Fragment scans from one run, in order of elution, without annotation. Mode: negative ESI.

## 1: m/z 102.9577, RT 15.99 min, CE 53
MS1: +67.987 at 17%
1. mz:61.988 ab:100
2. mz:70.440 ab:66
3. mz:83.498 ab:56
4. mz:83.844 ab:70
5. mz:89.797 ab:61

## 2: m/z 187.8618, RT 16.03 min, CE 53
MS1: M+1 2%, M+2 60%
1. mz:61.988 ab:100
2. mz:141.869 ab:66
3. mz:159.880 ab:43
4. mz:187.862 ab:7

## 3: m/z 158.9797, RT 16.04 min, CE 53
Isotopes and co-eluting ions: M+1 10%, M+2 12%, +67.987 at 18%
1. mz:50.654 ab:15
2. mz:51.488 ab:15
3. mz:53.173 ab:16
4. mz:59.196 ab:16
5. mz:65.569 ab:17
6. mz:102.990 ab:100
7. mz:105.336 ab:19
8. mz:106.880 ab:22
9. mz:110.153 ab:17
10. mz:111.571 ab:20
11. mz:130.985 ab:72

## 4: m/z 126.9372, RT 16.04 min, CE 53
1. mz:54.760 ab:14
2. mz:55.266 ab:13
3. mz:58.462 ab:13
4. mz:61.688 ab:16
5. mz:72.611 ab:13
6. mz:77.699 ab:14
7. mz:82.947 ab:100
8. mz:96.003 ab:18
9. mz:96.409 ab:15
10. mz:102.652 ab:17
11. mz:120.762 ab:17

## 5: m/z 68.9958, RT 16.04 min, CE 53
1. mz:51.139 ab:91
2. mz:62.584 ab:100

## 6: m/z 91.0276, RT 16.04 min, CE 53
1. mz:58.692 ab:94
2. mz:66.174 ab:96
3. mz:74.043 ab:100
4. mz:82.183 ab:97

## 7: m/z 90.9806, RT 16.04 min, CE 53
1. mz:52.189 ab:98
2. mz:53.279 ab:80
3. mz:56.098 ab:84
4. mz:61.270 ab:98
5. mz:69.335 ab:100

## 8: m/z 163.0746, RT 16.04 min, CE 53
1. mz:61.988 ab:100
2. mz:87.054 ab:30
3. mz:100.058 ab:84
4. mz:163.075 ab:92

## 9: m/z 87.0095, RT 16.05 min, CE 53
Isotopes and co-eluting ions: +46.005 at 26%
1. mz:51.472 ab:99
2. mz:55.178 ab:100
3. mz:60.449 ab:92

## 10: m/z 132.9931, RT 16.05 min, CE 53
1. mz:66.247 ab:29
2. mz:68.996 ab:100
3. mz:72.390 ab:30
4. mz:102.202 ab:31

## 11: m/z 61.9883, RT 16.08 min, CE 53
1. mz:61.988 ab:100

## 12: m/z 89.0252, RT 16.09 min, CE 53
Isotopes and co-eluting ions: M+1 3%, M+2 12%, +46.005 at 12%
1. mz:52.765 ab:2
2. mz:84.659 ab:3
3. mz:89.025 ab:100

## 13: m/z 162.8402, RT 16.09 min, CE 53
1. mz:61.988 ab:26
2. mz:66.070 ab:5
3. mz:71.046 ab:21
4. mz:72.034 ab:36
5. mz:75.013 ab:13
6. mz:86.046 ab:24
7. mz:87.054 ab:24
8. mz:91.989 ab:9
9. mz:91.994 ab:8
10. mz:100.058 ab:100
11. mz:110.883 ab:6
12. mz:115.999 ab:8
13. mz:118.082 ab:15
14. mz:145.051 ab:33
15. mz:162.840 ab:31

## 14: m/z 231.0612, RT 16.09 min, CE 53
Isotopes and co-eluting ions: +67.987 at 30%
1. mz:52.978 ab:17
2. mz:66.020 ab:16
3. mz:68.996 ab:41
4. mz:72.035 ab:25
5. mz:83.045 ab:18
6. mz:91.990 ab:37
7. mz:100.058 ab:100
8. mz:163.075 ab:69
9. mz:194.937 ab:21
10. mz:208.049 ab:25

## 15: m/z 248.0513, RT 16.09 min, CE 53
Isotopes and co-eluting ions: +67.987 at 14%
1. mz:61.988 ab:100
2. mz:91.988 ab:16
3. mz:91.993 ab:15
4. mz:100.058 ab:38
5. mz:111.032 ab:13
6. mz:142.011 ab:14
7. mz:163.075 ab:34
8. mz:197.773 ab:13

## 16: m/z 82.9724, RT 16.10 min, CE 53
1. mz:50.012 ab:82
2. mz:50.514 ab:85
3. mz:54.509 ab:100
4. mz:63.927 ab:92

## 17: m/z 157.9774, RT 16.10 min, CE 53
1. mz:61.988 ab:100
2. mz:70.485 ab:11
3. mz:89.763 ab:11
4. mz:91.991 ab:47
5. mz:111.891 ab:13

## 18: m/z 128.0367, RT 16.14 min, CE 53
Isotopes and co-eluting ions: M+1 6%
1. mz:85.936 ab:5
2. mz:88.987 ab:5
3. mz:91.992 ab:10
4. mz:128.037 ab:100

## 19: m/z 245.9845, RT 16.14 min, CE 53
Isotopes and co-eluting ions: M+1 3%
1. mz:61.988 ab:100
2. mz:91.992 ab:4

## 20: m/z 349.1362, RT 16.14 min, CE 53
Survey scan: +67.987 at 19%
1. mz:55.892 ab:19
2. mz:61.989 ab:27
3. mz:75.014 ab:22
4. mz:87.054 ab:20
5. mz:91.990 ab:29
6. mz:100.058 ab:91
7. mz:126.059 ab:25
8. mz:163.075 ab:100
9. mz:166.900 ab:21
10. mz:349.135 ab:36

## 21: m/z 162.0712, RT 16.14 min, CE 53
1. mz:72.035 ab:45
2. mz:72.973 ab:33
3. mz:91.991 ab:100
4. mz:92.090 ab:32
5. mz:99.054 ab:77
6. mz:162.071 ab:81

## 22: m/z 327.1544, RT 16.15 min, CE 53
1. mz:75.013 ab:21
2. mz:79.002 ab:20
3. mz:83.113 ab:24
4. mz:86.046 ab:23
5. mz:91.992 ab:49
6. mz:100.058 ab:90
7. mz:163.075 ab:100
8. mz:189.819 ab:24

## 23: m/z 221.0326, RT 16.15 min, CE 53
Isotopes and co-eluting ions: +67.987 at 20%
1. mz:62.899 ab:45
2. mz:91.991 ab:58
3. mz:100.058 ab:77
4. mz:163.075 ab:100

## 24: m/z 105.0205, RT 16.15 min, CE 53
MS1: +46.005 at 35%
1. mz:59.014 ab:100
2. mz:62.439 ab:13
3. mz:71.662 ab:14
4. mz:92.042 ab:13
5. mz:96.707 ab:14

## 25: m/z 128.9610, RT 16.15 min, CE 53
1. mz:55.394 ab:23
2. mz:55.633 ab:22
3. mz:66.271 ab:22
4. mz:73.170 ab:24
5. mz:84.944 ab:100
6. mz:86.702 ab:26
7. mz:91.991 ab:37
8. mz:101.901 ab:25

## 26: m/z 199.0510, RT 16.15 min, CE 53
1. mz:86.046 ab:30
2. mz:91.988 ab:36
3. mz:91.993 ab:100
4. mz:163.075 ab:44
5. mz:192.817 ab:29

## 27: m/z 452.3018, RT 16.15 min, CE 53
1. mz:91.990 ab:100
2. mz:281.028 ab:32
3. mz:285.768 ab:30
4. mz:286.196 ab:31
5. mz:354.072 ab:32

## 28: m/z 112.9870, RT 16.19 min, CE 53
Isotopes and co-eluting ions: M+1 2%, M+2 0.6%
1. mz:68.996 ab:100
2. mz:112.986 ab:3

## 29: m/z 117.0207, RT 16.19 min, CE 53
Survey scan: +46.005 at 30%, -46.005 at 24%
1. mz:50.599 ab:17
2. mz:51.866 ab:15
3. mz:54.159 ab:19
4. mz:73.030 ab:100
5. mz:74.042 ab:19
6. mz:89.189 ab:21
7. mz:112.117 ab:23

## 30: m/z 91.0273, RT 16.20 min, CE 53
1. mz:63.548 ab:86
2. mz:65.223 ab:96
3. mz:69.943 ab:83
4. mz:70.837 ab:100
5. mz:77.492 ab:99

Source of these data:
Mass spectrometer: Thermo Q Exactive Orbitrap
Run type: blank
Dataset: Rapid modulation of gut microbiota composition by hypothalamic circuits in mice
